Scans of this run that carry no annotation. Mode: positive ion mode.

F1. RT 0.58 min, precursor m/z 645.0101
173.9156:34 248.1062:44 268.9964:28 279.0931:29 288.1106:55 328.9652:40 412.0100:25 465.1038:34 481.0107:28 520.0760:56 559.1041:32 622.0104:34 641.5129:34 645.0167:100

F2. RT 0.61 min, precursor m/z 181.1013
97.9669:36 113.9619:38 121.0644:41 131.9747:18 134.8306:24 139.9620:22 144.9747:21 155.0578:56 155.9798:20 157.0032:33 161.1351:23 162.0518:28 163.0847:100 170.0253:33

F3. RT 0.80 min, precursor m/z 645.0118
125.9928:27 214.9941:28 231.9910:23 258.0950:25 268.1152:38 269.9468:42 363.1007:25 438.9884:24 471.9432:43 579.4290:39 604.4992:30 607.6389:32 641.5085:35 645.0092:100

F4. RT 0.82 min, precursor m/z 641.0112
86.0926:53 253.0172:45 291.0551:41 330.1155:37 348.1169:37 486.3385:37 494.9760:37 524.4582:47 568.0009:51 582.0234:80 607.8593:67 615.0549:47 623.2308:49 641.0045:100

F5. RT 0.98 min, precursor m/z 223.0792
103.0385:100 119.0751:12 120.0713:7 121.0503:21 147.0641:9 148.0644:6 163.0358:9 165.0504:11 177.0541:8 177.0760:6 178.1207:12 179.0731:7 189.0756:8 196.9845:8

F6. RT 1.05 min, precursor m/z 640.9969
185.9505:23 271.9437:25 417.0022:30 428.8875:25 457.9383:33 518.0119:33 534.0616:28 576.4424:25 582.0023:25 602.0190:64 602.0596:45 603.0314:27 603.0945:30 641.0039:100

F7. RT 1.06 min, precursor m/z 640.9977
317.0525:20 373.1782:21 373.9656:32 387.2495:21 472.9480:21 477.9804:22 478.0124:23 488.3767:19 509.4933:21 519.0273:22 551.2388:20 563.0168:21 602.0248:67 641.0024:100

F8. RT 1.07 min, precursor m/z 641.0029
367.0352:22 440.3241:16 537.9421:18 538.9879:20 542.0037:28 542.9529:15 548.6267:22 548.9688:22 563.3044:15 596.7552:16 601.9626:16 602.0323:61 638.9830:26 641.0024:100

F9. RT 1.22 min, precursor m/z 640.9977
187.0291:30 212.0351:27 289.9435:20 311.0158:38 311.9513:28 350.0572:50 430.8273:21 431.0211:28 435.9832:29 524.4511:21 542.0005:25 564.9838:28 603.0089:22 641.0040:100

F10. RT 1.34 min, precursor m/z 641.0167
204.9719:37 265.0861:34 308.9337:45 347.8845:34 370.0844:58 384.8101:36 413.9205:45 417.3409:37 481.9446:42 563.0089:45 575.9051:39 582.2014:47 602.0293:100 623.9205:48

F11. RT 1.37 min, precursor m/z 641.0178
333.9467:16 349.2255:19 360.9149:18 407.1347:17 434.9660:16 435.9816:20 481.9763:17 486.5639:23 503.7187:20 519.0247:23 521.7294:20 540.0103:30 562.5814:20 602.0244:100

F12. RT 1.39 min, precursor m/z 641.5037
274.9308:31 297.0998:29 302.9921:30 339.0591:31 346.0275:27 366.8480:26 435.9450:44 502.3185:30 534.0250:36 535.9786:32 602.0136:100 621.5687:27 637.9468:40 641.4975:53

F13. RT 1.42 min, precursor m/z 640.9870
187.0684:25 252.9316:27 287.9455:25 359.2342:21 371.9585:19 375.9603:26 490.0158:27 517.9971:21 531.0923:20 563.0156:21 602.0131:67 603.0310:39 639.1706:20 640.9948:100

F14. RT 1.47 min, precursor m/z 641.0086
197.0609:41 230.9014:36 267.1207:36 270.9980:52 404.8563:35 422.0000:52 446.9778:63 508.9898:32 517.9828:35 557.9570:40 602.0300:100 603.0165:36 626.1958:36 641.0068:84

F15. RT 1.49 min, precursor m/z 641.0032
145.0140:18 269.9265:21 290.0013:15 334.9598:24 412.8237:15 435.9830:21 513.3319:31 540.0034:20 546.9035:23 570.8971:19 582.0227:32 602.0179:50 603.0313:32 640.9999:100

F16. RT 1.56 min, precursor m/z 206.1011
115.0559:3 117.0536:3 118.0653:10 132.0823:4 144.0821:9 145.0821:3 146.0596:17 147.0602:5 159.0887:6 188.0703:100 189.0772:12

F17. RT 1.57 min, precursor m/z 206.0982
118.0689:4 132.0791:9 146.0601:54 147.0455:5 147.0614:8 159.0907:11 160.0836:3 170.0633:6 182.0290:4 188.0349:4 188.0698:100 189.0726:18 190.0758:5

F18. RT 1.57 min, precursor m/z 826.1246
110.0837:9 183.9861:9 188.0686:24 205.0946:22 240.0993:10 247.9310:9 329.9610:7 512.6088:10 539.9987:10 580.7936:8 622.0305:100 623.0311:15 632.9255:10 806.9635:10

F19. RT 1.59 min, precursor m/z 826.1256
146.0674:8 181.9563:8 188.0680:25 205.0948:37 288.0064:6 416.4190:7 500.5633:8 558.0146:9 622.0294:100 623.0154:8 624.0031:8 625.5726:8 726.9390:8 756.9059:8

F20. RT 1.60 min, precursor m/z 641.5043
167.9982:46 176.1293:31 225.1261:49 338.2033:45 373.9704:66 457.9865:51 575.5438:38 597.2034:32 599.1183:35 600.0862:29 602.0220:100 604.2488:31 617.9749:35 638.9835:38

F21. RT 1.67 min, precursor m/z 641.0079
337.0496:26 385.9480:39 393.9655:27 401.2712:20 428.0225:23 444.8787:22 517.9567:25 518.0020:33 540.0020:38 550.0853:28 553.4774:23 558.7857:30 602.0323:100 614.9127:21

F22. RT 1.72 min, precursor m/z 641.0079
154.0066:44 188.0906:53 290.9245:44 303.0348:42 310.9867:50 317.9977:48 375.9512:44 455.9896:42 491.1514:48 521.1625:52 526.5178:52 602.0281:55 618.9765:65 641.0019:100

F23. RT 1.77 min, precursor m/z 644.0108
206.0337:4 237.0246:4 247.9343:3 264.9933:3 287.9507:4 348.7308:3 539.3419:3 601.7804:4 602.0152:9 622.1739:4 640.9962:7 641.4457:4 641.5032:11 644.0081:100

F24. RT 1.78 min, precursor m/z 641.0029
244.9309:35 308.9418:60 347.9900:37 382.0775:44 389.1812:42 401.8891:39 436.9825:37 439.8559:34 460.4871:63 477.9308:56 577.8420:40 597.9551:39 602.0052:92 641.0007:100

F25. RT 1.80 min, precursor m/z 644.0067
197.1374:7 204.9788:8 348.0008:5 359.0785:6 472.0956:6 475.4298:5 510.9539:5 538.0093:6 576.0632:9 582.0195:6 602.0251:15 641.0079:15 641.5027:5 644.0100:100

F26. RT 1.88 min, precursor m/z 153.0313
98.0136:58 111.0607:42 114.9733:55 115.0036:34 119.0374:60 119.0886:37 124.0338:64 125.0015:37 130.9785:30 132.9822:27 133.0322:100 143.0393:57 148.0383:84 153.0333:46

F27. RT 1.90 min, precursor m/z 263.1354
81.0359:4 233.2604:3 261.1304:100 263.1345:31

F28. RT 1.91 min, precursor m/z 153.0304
107.0065:19 110.0604:17 111.0217:16 114.9678:10 118.9433:8 120.0289:16 129.0320:14 133.0332:45 134.0315:13 134.9477:10 142.0384:77 150.9967:15 151.0328:9 153.0299:100

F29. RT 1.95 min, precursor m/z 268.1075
77.0626:8 103.0386:100 103.0749:33 119.0735:9 135.0404:8 137.0588:26 147.0665:19 192.0970:7 199.0145:8 212.8726:10 218.0880:8 221.1056:25 245.0434:9 266.0981:7

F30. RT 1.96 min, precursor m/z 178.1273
78.9514:10 91.0504:11 119.0013:6 119.0511:47 131.0018:8 146.9609:9 154.9407:6 155.9754:6 165.9718:9 174.9844:7 178.1234:100

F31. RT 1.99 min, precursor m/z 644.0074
125.0092:9 299.0371:9 395.0656:15 404.0710:9 439.9627:12 440.7538:10 473.1338:9 520.7592:10 528.9380:9 543.5667:15 602.0154:19 602.0497:14 641.0044:29 644.0037:100

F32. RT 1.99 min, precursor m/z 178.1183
95.0892:10 119.0356:6 119.0514:19 149.0140:9 150.0116:7 178.1211:100

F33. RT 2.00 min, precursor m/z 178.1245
84.9581:5 105.0267:6 119.0484:15 132.0390:6 137.9622:5 155.9681:7 176.0694:5 178.1233:100

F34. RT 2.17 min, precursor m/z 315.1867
87.0450:15 89.0603:35 131.0718:26 133.0854:30 163.0976:18 177.1139:15 191.0913:17 195.1241:16 216.1152:15 251.1490:17 279.1386:18 283.1785:16 297.1537:100 298.1555:15

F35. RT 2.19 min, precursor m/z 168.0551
84.9598:20 107.0848:6 115.0083:7 130.0439:6 132.9794:6 139.0542:35 143.9964:4 148.0560:20 154.0827:5 168.0528:100

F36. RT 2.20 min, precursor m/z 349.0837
115.0060:4 124.9932:3 159.0343:4 177.0415:6 181.0392:5 195.0565:8 203.0591:11 207.0473:3 221.0719:14 225.0237:3 291.0770:11 293.0639:4 305.0946:4 349.0848:100

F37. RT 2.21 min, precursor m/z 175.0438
112.1075:1 114.9687:1 126.0422:5 133.0192:3 133.0337:7 134.0591:1 135.0494:3 142.0388:4 146.0424:13 149.9993:1 150.9940:2 151.9379:1 155.0470:25 175.0436:100

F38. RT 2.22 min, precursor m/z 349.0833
151.0255:2 159.0328:3 163.0275:2 177.0437:10 195.0533:11 207.0532:2 221.0682:14 239.0862:4 247.0519:2 247.0854:2 251.0815:5 291.0719:6 292.0781:2 349.0831:100

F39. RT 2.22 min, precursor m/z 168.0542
84.9595:2 118.9968:3 126.0417:11 130.0436:4 135.0517:3 139.0547:3 139.9668:2 144.9578:2 144.9973:2 148.0573:10 151.0255:2 162.0088:3 163.0244:3 168.0540:100

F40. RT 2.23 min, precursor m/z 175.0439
91.0232:1 103.0371:1 113.0345:1 117.0387:1 120.0304:1 126.0448:3 133.0331:5 135.0492:1 137.0200:1 142.0365:1 146.0421:18 151.0253:2 155.0455:24 175.0436:100

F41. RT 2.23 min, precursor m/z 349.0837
119.0036:2 133.0170:4 159.0355:3 177.0438:15 195.0534:4 203.0587:4 207.0559:4 221.0679:13 239.0718:4 247.0843:5 251.0804:4 291.0742:9 305.0858:2 349.0843:100

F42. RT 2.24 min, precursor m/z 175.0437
91.0223:1 107.0165:1 114.9674:1 117.0381:1 126.0426:2 133.0173:1 133.0364:2 135.0488:1 141.0325:1 142.0395:1 146.0414:12 155.0171:1 155.0461:14 175.0439:100

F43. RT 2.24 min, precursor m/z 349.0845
145.0193:2 157.0159:2 159.0329:3 177.0416:9 195.0517:6 203.0574:4 221.0680:17 225.0631:2 233.0691:2 247.0467:2 291.0743:8 310.1040:2 333.1287:2 349.0843:100

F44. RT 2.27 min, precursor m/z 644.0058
140.0505:9 221.0320:8 244.8456:8 345.1370:8 390.0804:8 391.0932:8 429.5213:9 453.9979:10 596.2062:10 602.0081:22 602.0752:9 640.9962:22 641.5045:11 644.0124:100

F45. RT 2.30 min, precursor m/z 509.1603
151.1084:8 187.0131:8 206.0751:9 207.1135:9 237.0650:10 284.1389:9 289.0868:8 292.1277:8 327.2060:10 338.0891:10 349.1805:23 429.1715:13 507.1899:10 509.1611:100

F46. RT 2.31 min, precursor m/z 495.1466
93.0721:9 103.0403:11 169.0053:11 180.0589:9 215.0052:8 223.0878:12 228.1171:9 268.1357:8 277.0072:8 300.0480:8 413.2253:8 493.1602:8 493.1936:18 495.1504:100

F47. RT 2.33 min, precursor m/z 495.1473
120.0800:8 153.0270:11 183.0787:11 192.0667:7 195.0577:13 298.1028:7 304.0442:11 333.1284:8 341.0697:7 373.7793:9 375.1911:9 410.6847:9 424.2741:8 495.1450:100

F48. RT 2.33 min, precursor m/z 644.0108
173.0620:9 215.1481:10 308.9787:9 400.4431:8 470.1035:10 484.2218:9 525.1376:9 572.1727:8 602.0286:21 606.1730:11 641.0103:56 641.5044:29 641.9834:8 644.0142:100

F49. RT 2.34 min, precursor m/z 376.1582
81.0715:32 84.0440:17 97.0258:18 146.0594:25 166.1022:20 194.0758:30 203.0846:21 230.9308:18 244.2107:26 273.1070:17 319.1386:41 356.1985:19 371.1887:22 376.1571:100

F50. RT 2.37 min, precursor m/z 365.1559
305.1565:12 363.1618:100 365.1565:36

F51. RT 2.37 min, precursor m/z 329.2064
89.0599:83 90.0634:4 107.0699:4 133.0854:100 134.0877:7 177.1114:33 178.1135:3 221.1370:6 239.1492:8 283.1745:6 327.2006:86 329.2035:4

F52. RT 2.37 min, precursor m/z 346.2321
89.0599:53 133.0857:47 134.0904:4 177.1113:20 183.0772:4 239.1486:4 283.1760:3 327.2006:100 328.2030:31 329.2070:6 344.2276:7

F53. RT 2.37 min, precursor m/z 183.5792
113.0360:10 113.9632:9 115.9784:7 119.0018:12 126.0448:20 139.0517:47 141.9609:9 145.0151:15 148.0582:14 159.9685:13 161.0659:100 162.0651:10 163.0273:29 181.0369:12

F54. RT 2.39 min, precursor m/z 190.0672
100.9887:4 126.0442:6 129.0542:5 139.0298:7 139.0522:33 145.0150:8 146.0389:10 148.0562:6 157.0949:5 161.0642:30 168.0553:12 178.9800:4 179.0022:5 190.0675:100

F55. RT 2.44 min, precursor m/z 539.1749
89.0569:7 133.0509:7 176.0723:8 362.6900:8 391.2022:9 401.0959:9 419.2262:9 420.2276:6 438.1382:7 478.2504:9 528.9725:7 537.2043:14 537.3168:9 539.1747:100

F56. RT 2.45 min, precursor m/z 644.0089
253.0416:8 322.3941:9 415.0918:8 425.1086:10 529.1891:8 540.0041:10 602.0222:15 631.0172:9 634.8755:9 641.0101:24 641.1779:9 641.2205:15 642.2531:12 644.0095:100

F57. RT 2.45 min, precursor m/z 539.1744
242.0225:8 257.0921:7 269.1525:7 283.1328:8 347.0420:9 348.6610:14 377.1440:59 378.1487:15 390.0741:11 419.2353:24 426.1533:10 523.2516:9 537.2487:12 539.1738:100

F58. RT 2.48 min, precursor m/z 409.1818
251.0832:3 305.1566:4 363.1551:5 407.1881:100 409.1828:69

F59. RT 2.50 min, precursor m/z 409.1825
349.1899:4 407.1878:74 409.1826:100

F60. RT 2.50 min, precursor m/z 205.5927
126.0434:20 138.0435:6 139.0522:17 140.0589:6 145.0182:27 148.0559:9 161.0661:64 163.0278:15 165.9617:5 168.7971:5 174.0729:6 181.0356:11 183.0784:100 189.0455:6

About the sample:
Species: Homo sapiens
Instrument: maXis impact HD
Sample: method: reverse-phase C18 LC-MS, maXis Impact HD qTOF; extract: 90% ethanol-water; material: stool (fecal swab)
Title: American Gut Phase 1 - Metabolomics
Tags: human, stool, fecal, metabolome
